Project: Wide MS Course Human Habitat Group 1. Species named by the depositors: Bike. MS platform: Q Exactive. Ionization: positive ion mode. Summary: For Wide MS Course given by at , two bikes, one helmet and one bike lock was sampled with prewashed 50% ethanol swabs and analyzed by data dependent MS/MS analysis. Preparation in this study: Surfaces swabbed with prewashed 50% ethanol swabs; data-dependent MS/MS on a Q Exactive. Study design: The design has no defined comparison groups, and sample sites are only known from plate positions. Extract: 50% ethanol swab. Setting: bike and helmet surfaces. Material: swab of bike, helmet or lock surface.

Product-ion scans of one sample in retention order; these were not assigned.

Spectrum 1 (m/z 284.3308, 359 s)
{85.1022, 437}  {95.0865, 313}  {102.0922, 217}  {111.0815, 208}  {233.9020, 218}
{240.2356, 999}  {253.0891, 200}

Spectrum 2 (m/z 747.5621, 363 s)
{81.0714, 52}  {83.0871, 31}  {85.0776, 432}  {85.1028, 47}  {87.0932, 197}
{89.0613, 136}  {93.0705, 42}  {95.0505, 31}  {95.0872, 60}  {97.1028, 38}
{107.0873, 48}  {109.0665, 31}  {109.1017, 51}  {111.0819, 37}  {121.1030, 36}
{125.0980, 55}  {131.0836, 30}  {133.0879, 71}  {149.0981, 31}  {177.1146, 39}
{227.1313, 42}  {747.5603, 999}

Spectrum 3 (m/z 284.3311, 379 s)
{81.0711, 8}  {83.0867, 20}  {84.0821, 18}  {85.1020, 9}  {97.1024, 19}
{103.0764, 7}  {107.0864, 6}  {111.0812, 5}  {116.9739, 6}  {136.0878, 6}
{202.1102, 6}  {233.9026, 18}  {240.2322, 41}  {253.0893, 14}  {261.8989, 14}
{266.2866, 6}  {284.3353, 999}

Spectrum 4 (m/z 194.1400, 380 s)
{83.0609, 353}  {85.0764, 375}  {89.0602, 242}  {95.0607, 236}  {97.0766, 344}
{98.0717, 249}  {109.0764, 353}  {110.0716, 591}  {111.0919, 893}  {112.0872, 999}
{122.0713, 222}  {124.0868, 304}  {136.0868, 841}  {137.1087, 245}  {138.1024, 319}
{149.0818, 377}  {150.1026, 298}  {151.0975, 444}  {152.1199, 398}  {153.1132, 588}
{177.1157, 587}  {194.1426, 878}

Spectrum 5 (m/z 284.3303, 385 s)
{83.0864, 5}  {84.0816, 6}  {85.1022, 8}  {89.0608, 5}  {93.0708, 6}
{103.0763, 8}  {110.0727, 6}  {111.0812, 8}  {136.0880, 6}  {176.0940, 6}
{177.1146, 6}  {233.9029, 17}  {240.2319, 28}  {243.1381, 5}  {261.8981, 21}
{284.3305, 999}

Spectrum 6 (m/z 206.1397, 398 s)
{83.0609, 299}  {95.0607, 397}  {97.0763, 359}  {98.0716, 262}  {109.0761, 303}
{110.0716, 399}  {111.0917, 251}  {112.0873, 391}  {115.9643, 466}  {122.0715, 378}
{123.0916, 278}  {124.0882, 458}  {137.0820, 999}  {148.0868, 421}  {161.0821, 354}
{163.0975, 487}  {164.0927, 517}  {165.0773, 330}  {165.1133, 789}  {179.0926, 464}
{189.1130, 325}  {206.1426, 744}

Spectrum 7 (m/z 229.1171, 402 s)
{81.0461, 101}  {95.0867, 82}  {106.0403, 188}  {107.0617, 93}  {110.0728, 121}
{120.0566, 73}  {122.0729, 127}  {146.0728, 92}  {147.0682, 696}  {147.0805, 151}
{148.0885, 230}  {149.0840, 211}  {161.0843, 92}  {173.0840, 77}  {187.0978, 424}
{188.0937, 195}  {188.1080, 999}  {189.1142, 177}  {191.1183, 75}  {202.1112, 82}
{212.0960, 88}  {214.1114, 78}

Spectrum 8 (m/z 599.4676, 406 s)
{81.0704, 126}  {85.0772, 27}  {85.1022, 19}  {89.0609, 21}  {95.0811, 14}
{95.0866, 33}  {107.0503, 17}  {111.0825, 15}  {125.1336, 14}  {126.1033, 46}
{131.8215, 14}  {133.1030, 18}  {135.1181, 23}  {149.0972, 17}  {150.9256, 14}
{151.1125, 17}  {157.1024, 23}  {176.1397, 14}  {411.3090, 40}  {411.3614, 999}
{412.3650, 345}  {413.3731, 29}

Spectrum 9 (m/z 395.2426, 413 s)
{81.0708, 67}  {83.0864, 59}  {85.0660, 48}  {85.1022, 77}  {89.0607, 178}
{97.1026, 58}  {109.1026, 73}  {111.1193, 51}  {112.0883, 60}  {119.0870, 45}
{133.0870, 71}  {133.1024, 55}  {145.1020, 66}  {147.1180, 53}  {159.1180, 69}
{166.9212, 48}  {189.0076, 73}  {206.1230, 66}  {303.2335, 82}  {329.4028, 53}
{349.2336, 405}  {395.2408, 999}

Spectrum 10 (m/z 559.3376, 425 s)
{85.0773, 53}  {85.1021, 16}  {87.0452, 20}  {95.0505, 50}  {115.0764, 17}
{117.0924, 17}  {127.0229, 56}  {128.9239, 27}  {149.0979, 26}  {183.0854, 21}
{188.9787, 18}  {204.9567, 73}  {222.9644, 666}  {223.9700, 51}  {224.9627, 44}
{261.0197, 16}  {279.0268, 999}  {280.0295, 161}  {281.0288, 49}  {335.0893, 137}
{336.0949, 20}  {447.3517, 42}

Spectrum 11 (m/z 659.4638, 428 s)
{89.0610, 14}  {93.0755, 8}  {133.1021, 11}  {419.2538, 67}  {420.2617, 30}
{491.2868, 45}  {659.4637, 999}

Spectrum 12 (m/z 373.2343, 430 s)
{85.0769, 41}  {90.9771, 611}  {122.9503, 44}  {155.1471, 43}  {176.8973, 45}
{327.1920, 102}  {327.2268, 999}  {328.2354, 184}  {373.2394, 109}

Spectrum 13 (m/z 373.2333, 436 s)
{90.9771, 820}  {300.3050, 54}  {327.1920, 68}  {327.2264, 999}  {328.2352, 152}
{373.2379, 230}

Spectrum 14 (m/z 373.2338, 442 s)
{84.0278, 25}  {90.9771, 695}  {137.0836, 26}  {319.1508, 29}  {327.2269, 999}
{328.2296, 279}  {373.2378, 177}

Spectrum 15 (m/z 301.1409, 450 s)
{83.0618, 66}  {89.0245, 143}  {111.9341, 53}  {112.0879, 99}  {122.0732, 56}
{177.1172, 71}  {188.0943, 78}  {213.1707, 73}  {232.7914, 69}  {240.2320, 999}
{241.2381, 132}

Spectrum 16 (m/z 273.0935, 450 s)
{106.0872, 20}  {109.0772, 28}  {110.0721, 28}  {111.0930, 21}  {112.0881, 31}
{122.0726, 19}  {124.0875, 25}  {137.0829, 19}  {138.1034, 21}  {150.1042, 84}
{165.0106, 69}  {167.0085, 21}  {174.0110, 62}  {176.0081, 27}  {177.1161, 22}
{190.1103, 19}  {201.1654, 28}  {203.1461, 20}  {230.1442, 26}  {232.0715, 21}
{233.0784, 28}  {273.0940, 999}

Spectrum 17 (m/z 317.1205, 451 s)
{80.9484, 227}  {82.9462, 113}  {90.9780, 137}  {110.0721, 22}  {113.0613, 20}
{136.0871, 21}  {149.0614, 28}  {150.0644, 72}  {164.1315, 21}  {317.1204, 999}

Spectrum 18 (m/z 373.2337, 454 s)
{90.9771, 751}  {120.0805, 31}  {124.0873, 32}  {214.2226, 38}  {275.2475, 36}
{327.2266, 999}  {328.2360, 330}  {329.2449, 42}  {373.2352, 251}

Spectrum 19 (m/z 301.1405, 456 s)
{76.8851, 58}  {89.0242, 149}  {90.9775, 95}  {97.0772, 75}  {101.1087, 78}
{103.0410, 66}  {112.0877, 89}  {151.0996, 104}  {177.1144, 89}  {190.1108, 88}
{240.2317, 999}  {241.2384, 128}

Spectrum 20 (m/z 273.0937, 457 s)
{97.0659, 26}  {97.0777, 25}  {109.0772, 25}  {112.0879, 24}  {122.0722, 28}
{124.0884, 24}  {136.0881, 34}  {137.0835, 32}  {146.9999, 25}  {150.1041, 88}
{151.0989, 38}  {163.0989, 35}  {165.0096, 36}  {174.0109, 68}  {188.0950, 22}
{190.1107, 34}  {201.1653, 23}  {203.1467, 24}  {230.1430, 25}  {232.1568, 51}
{233.0777, 61}  {273.0940, 999}

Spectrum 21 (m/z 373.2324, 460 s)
{90.9771, 741}  {130.9721, 31}  {211.7746, 33}  {252.9746, 35}  {327.2268, 999}
{328.2362, 208}  {373.2348, 224}

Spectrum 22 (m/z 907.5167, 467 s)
{79.0554, 59}  {81.0710, 57}  {90.9779, 59}  {95.0869, 62}  {109.1022, 73}
{158.9658, 72}  {203.0546, 71}  {226.9509, 125}  {265.0121, 83}  {283.0185, 999}
{286.9948, 106}  {415.2238, 54}  {489.3645, 77}  {611.4757, 90}  {629.4754, 242}
{630.4877, 98}  {646.4823, 67}  {647.4847, 969}  {648.4872, 439}  {649.5026, 84}
{889.5107, 59}  {907.5168, 405}

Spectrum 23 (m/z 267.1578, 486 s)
{81.0708, 49}  {84.9608, 73}  {95.0863, 53}  {99.0454, 135}  {107.0864, 50}
{145.1028, 41}  {147.1179, 50}  {149.0974, 46}  {191.1082, 55}  {205.1237, 40}
{209.1186, 68}  {213.1299, 41}  {216.8906, 496}  {220.8867, 84}  {220.9086, 251}
{234.9019, 330}  {243.8928, 130}  {244.8855, 999}  {245.0490, 50}  {245.8897, 155}
{249.1498, 76}  {267.1569, 482}

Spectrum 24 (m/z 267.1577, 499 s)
{81.0710, 55}  {83.0873, 28}  {84.9609, 31}  {95.0500, 56}  {99.0454, 159}
{145.1020, 51}  {171.1183, 37}  {189.1300, 58}  {197.0136, 32}  {206.9093, 46}
{209.1192, 74}  {210.9232, 37}  {216.8905, 523}  {220.9080, 43}  {231.1396, 114}
{234.9021, 307}  {243.8911, 100}  {244.8855, 999}  {245.8908, 168}  {249.1508, 54}
{267.1561, 633}

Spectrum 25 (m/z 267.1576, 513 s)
{81.0709, 56}  {95.0868, 90}  {99.0452, 93}  {107.0868, 73}  {119.0867, 44}
{121.0657, 43}  {123.0809, 40}  {125.0614, 58}  {147.0824, 42}  {189.1288, 42}
{192.9123, 50}  {197.0138, 41}  {209.1199, 71}  {216.8728, 76}  {216.8944, 525}
{217.8930, 49}  {234.9046, 233}  {243.8917, 53}  {244.8855, 999}  {245.8898, 168}
{249.1525, 49}  {267.1560, 785}

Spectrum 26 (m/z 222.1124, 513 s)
{91.0551, 101}  {95.0503, 62}  {99.0452, 73}  {113.9652, 189}  {119.0507, 344}
{125.0727, 64}  {131.9751, 62}  {132.9600, 146}  {135.0457, 176}  {135.0817, 61}
{137.9648, 132}  {141.9603, 178}  {155.9746, 999}  {156.9827, 369}  {159.9713, 217}
{163.0400, 123}  {165.0924, 61}  {174.9955, 211}  {177.9562, 667}  {178.1252, 304}
{200.9722, 984}  {222.1158, 645}

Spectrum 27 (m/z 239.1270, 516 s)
{81.0711, 87}  {84.9609, 99}  {89.0602, 376}  {95.0502, 111}  {95.0866, 108}
{99.0452, 104}  {105.0338, 999}  {109.0660, 88}  {133.0875, 225}  {153.0921, 78}
{163.0775, 895}  {164.0807, 218}  {176.9332, 66}  {181.0515, 71}  {194.9464, 616}
{195.1050, 70}  {195.1257, 282}  {200.0697, 116}  {200.9206, 98}  {216.9655, 83}
{217.9627, 556}  {239.1288, 227}

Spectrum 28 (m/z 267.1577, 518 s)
{81.0711, 60}  {95.0867, 99}  {99.0454, 70}  {105.0716, 51}  {109.1025, 73}
{111.0814, 59}  {121.0661, 51}  {135.0826, 49}  {136.0627, 51}  {188.8980, 88}
{191.1093, 77}  {197.0150, 63}  {209.1192, 75}  {216.8907, 600}  {220.9086, 72}
{231.1400, 51}  {234.9051, 293}  {243.8935, 60}  {244.8854, 899}  {245.8901, 89}
{249.1501, 69}  {267.1564, 999}

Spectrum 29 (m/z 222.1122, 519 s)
{91.0555, 189}  {107.0869, 80}  {111.0815, 63}  {113.9652, 196}  {119.0494, 317}
{123.0818, 74}  {132.9599, 66}  {135.0455, 93}  {137.9657, 177}  {141.9600, 210}
{155.9767, 999}  {156.9845, 230}  {159.9712, 174}  {163.0406, 238}  {163.1130, 90}
{174.9951, 218}  {177.9561, 679}  {178.1226, 314}  {199.9985, 68}  {200.9722, 835}
{205.1246, 75}  {222.1159, 870}

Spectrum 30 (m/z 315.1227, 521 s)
{105.0338, 188}  {149.0616, 999}  {150.0631, 127}

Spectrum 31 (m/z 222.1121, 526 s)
{84.9608, 58}  {91.0554, 68}  {99.0452, 59}  {113.9653, 215}  {119.0495, 260}
{123.0815, 69}  {131.9753, 62}  {132.9600, 68}  {135.0455, 80}  {137.9660, 168}
{141.9603, 218}  {155.9745, 999}  {156.9826, 287}  {159.9712, 220}  {163.0409, 160}
{163.0761, 61}  {174.9953, 164}  {177.9589, 601}  {178.1224, 344}  {184.0749, 70}
{200.9720, 992}  {222.1159, 704}

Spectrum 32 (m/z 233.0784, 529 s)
{82.0956, 28}  {84.9612, 259}  {88.0222, 40}  {99.9873, 323}  {113.9649, 68}
{117.9993, 215}  {158.9290, 43}  {176.9399, 118}  {188.9269, 44}  {188.9706, 64}
{193.9314, 70}  {204.9365, 145}  {206.9808, 65}  {210.9538, 201}  {211.9861, 39}
{222.9465, 46}  {228.9626, 88}  {233.0820, 999}

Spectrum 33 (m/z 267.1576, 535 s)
{81.0711, 69}  {99.0448, 180}  {106.1302, 57}  {109.0657, 59}  {109.1023, 68}
{121.1020, 70}  {125.0604, 63}  {125.0982, 62}  {135.0815, 65}  {139.1133, 62}
{167.1098, 73}  {191.1077, 64}  {209.1194, 110}  {216.8911, 588}  {217.8928, 71}
{220.9093, 63}  {234.9054, 389}  {243.8910, 64}  {244.8853, 901}  {245.8911, 95}
{249.1507, 76}  {267.1564, 999}
